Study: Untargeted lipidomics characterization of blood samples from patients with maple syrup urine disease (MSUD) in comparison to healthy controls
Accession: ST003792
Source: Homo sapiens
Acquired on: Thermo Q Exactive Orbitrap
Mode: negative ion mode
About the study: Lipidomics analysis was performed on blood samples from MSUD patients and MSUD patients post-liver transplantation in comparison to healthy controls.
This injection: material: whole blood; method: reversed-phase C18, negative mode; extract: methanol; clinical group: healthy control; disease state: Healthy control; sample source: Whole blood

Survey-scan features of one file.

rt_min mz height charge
0.87 140.071 6.6e4 -
0.87 165.066 6.0e4 -
0.87 144.065 5.5e4 -
0.87 169.097 5.3e4 -
0.87 166.086 4.5e4 -
0.87 209.129 4.3e4 -
0.87 255.135 4.2e4 -
0.87 208.109 4.1e4 -
0.87 222.125 4.0e4 -
0.87 157.097 3.8e4 -
0.87 197.129 3.4e4 -
0.87 209.093 2.9e4 -
0.87 139.050 2.7e4 -
0.87 165.102 2.6e4 -
0.87 178.061 2.6e4 -
0.87 174.066 2.6e4 -
0.87 252.135 2.4e4 -
0.87 270.146 2.3e4 -
0.87 152.071 2.0e4 -
0.87 224.104 1.8e4 -
0.87 284.162 1.8e4 -
0.87 264.136 1.8e4 -
0.87 191.082 1.8e4 -
0.87 283.166 1.7e4 -
0.87 202.108 1.7e4 -
0.87 296.162 1.6e4 -
0.87 165.077 1.5e4 -
0.87 246.125 1.2e4 -
0.87 167.118 1.2e4 -
0.87 181.061 1.1e4 -
0.87 278.151 1.1e4 -
0.87 254.151 1.1e4 -
0.87 265.131 9.8e3 -
0.87 291.146 9.4e3 -
0.87 235.145 8.8e3 -
0.87 174.113 7.9e3 -
0.88 172.141 1.9e4 -
0.88 262.955 9.7e3 -
0.88 148.076 9.0e3 -
0.89 202.029 2.9e4 -
0.89 211.145 2.5e4 -
0.89 279.197 2.3e4 -
0.89 187.009 2.4e4 -
0.89 207.125 1.3e4 -
0.89 222.088 1.3e4 -
0.89 213.077 1.1e4 -
0.89 198.124 9.9e3 -
0.89 288.182 9.6e3 -
0.90 222.077 1.9e4 -
0.90 510.284 9.7e3 -
0.90 255.247 9.5e3 -
0.90 305.571 8.8e3 -
0.90 574.279 7.7e3 -
0.91 202.026 1.0e5 -
0.91 389.271 1.1e4 -
0.92 255.088 2.8e4 -
0.92 298.247 7.1e3 -
0.93 198.096 8.7e3 -
0.93 333.207 9.7e3 -
0.94 327.135 2.4e4 -
0.94 177.102 2.3e4 -
0.94 206.129 1.0e4 -
0.94 160.087 9.6e3 -
0.94 271.119 9.1e3 -
0.95 409.223 1.5e4 -
0.95 577.298 9.3e3 -
0.95 301.217 8.8e3 -
0.95 163.050 8.8e3 -
0.95 177.085 7.5e3 -
0.95 144.048 7.5e3 -
0.96 181.061 7.8e3 -
0.97 323.223 1.4e4 -
0.97 149.035 8.1e3 -
0.99 329.086 7.1e4 1
0.99 207.139 3.9e4 -
0.99 336.227 3.7e4 -
0.99 180.066 8.8e3 -
0.99 309.207 6.3e4 1
0.99 511.183 1.5e4 -
0.99 228.160 1.2e4 -
0.99 156.980 8.3e3 -
0.99 174.076 7.0e3 -
1.00 224.027 4.4e4 -
1.00 167.118 7.6e3 -
1.00 277.167 7.4e3 -
1.00 219.051 7.1e3 -
1.00 232.120 7.0e3 -
1.01 239.060 2.6e5 -
1.01 241.056 2.5e4 -
1.01 145.051 1.5e4 -
1.01 166.050 6.9e3 -
1.02 335.223 1.6e5 -
1.02 240.058 3.6e4 -
1.02 295.109 1.2e4 -
1.02 255.246 1.0e4 -
1.02 369.022 8.1e3 -
1.03 202.029 2.6e4 -
1.03 365.219 8.1e3 -
1.03 467.265 6.9e3 -
1.03 273.098 6.4e3 -
1.03 204.940 6.3e3 -
1.03 354.062 6.1e3 -
1.03 556.268 9.0e3 -
1.03 255.222 8.6e3 -
1.03 494.289 7.8e3 -
1.04 131.035 1.1e4 -
1.04 267.109 1.0e4 -
1.04 271.119 9.1e3 -
1.04 453.322 8.2e3 -
1.04 286.934 8.1e3 -
1.04 431.317 7.2e3 -
1.05 236.971 1.6e5 -
1.05 267.197 1.7e4 -
1.05 249.149 1.5e4 -
1.05 144.048 7.9e3 -
1.05 197.081 7.3e3 -
1.06 558.284 1.8e4 -
1.06 571.345 1.3e4 -
1.07 538.279 3.4e4 1
1.07 297.125 9.3e3 -
1.07 224.085 7.4e3 -
1.08 136.076 6.7e3 -
1.08 173.071 6.4e3 -
1.08 325.185 6.4e3 -
1.08 570.342 4.3e4 -
1.08 226.145 7.7e3 -
1.08 158.089 5.8e3 -
1.09 143.990 1.6e4 -
1.09 536.263 6.4e3 -
1.09 236.977 3.4e4 -
1.09 316.979 1.2e4 -
1.09 534.284 9.2e3 -
1.09 220.996 6.8e3 -
1.09 297.280 6.2e3 -
1.11 391.286 7.1e4 1
1.11 348.999 7.5e3 -
1.11 295.138 7.0e3 -
1.11 468.272 7.0e3 -
1.12 369.022 7.0e3 -
1.12 205.098 6.7e3 -
1.12 239.202 1.0e4 -
1.12 243.197 8.6e3 -
1.12 285.207 7.3e3 -
1.12 214.108 6.8e3 -
1.13 255.247 1.0e4 -
1.13 255.124 7.6e3 -
1.13 288.182 6.2e3 -
1.13 270.170 5.3e3 -
1.14 182.920 8.9e3 -
1.14 411.239 8.9e3 -
1.14 262.955 8.1e3 -
1.14 250.145 8.0e3 -
1.14 337.239 5.2e4 1
1.14 432.312 2.0e4 -
1.14 443.281 1.0e4 -
1.14 125.034 6.2e3 -
1.14 343.037 5.9e3 -
1.15 476.979 1.2e4 -
1.15 392.977 1.1e4 -
1.15 244.120 7.4e3 -
1.15 193.086 5.5e3 -
1.16 510.284 1.4e4 -
1.16 202.987 7.6e3 -
1.16 341.270 6.5e3 -
1.16 196.097 6.0e3 -
1.16 265.181 2.1e4 -
1.17 180.066 8.2e3 -
1.17 298.932 5.7e3 -
1.18 361.239 1.5e4 -
1.18 522.238 9.2e3 -
1.18 634.336 8.1e3 -
1.18 445.187 6.4e3 -
1.18 201.017 6.0e3 -
1.19 532.268 5.9e4 1
1.19 441.250 5.6e4 1
1.19 449.255 1.9e4 -
1.19 418.974 1.8e4 -
1.19 237.974 8.6e3 -
1.19 539.282 8.1e3 -
1.19 485.276 7.1e3 -
1.19 525.199 5.5e3 -
1.20 462.964 2.1e4 -
1.20 854.436 8.8e3 -
1.20 310.211 7.0e3 -
1.20 201.149 6.8e3 -
1.20 179.093 5.8e3 -
1.21 453.323 1.4e4 -
1.21 429.192 7.5e3 -
1.21 482.295 7.2e3 -
1.21 141.055 6.8e3 -
1.21 237.150 6.4e3 -
1.21 398.982 6.0e3 -
1.21 267.114 1.6e5 1
1.21 297.125 2.5e4 -
1.21 262.096 7.5e3 -
1.21 142.086 6.7e3 -
1.22 494.290 1.4e4 -
1.22 271.941 8.3e3 -
1.22 297.280 6.7e3 -
1.22 133.013 6.0e3 -
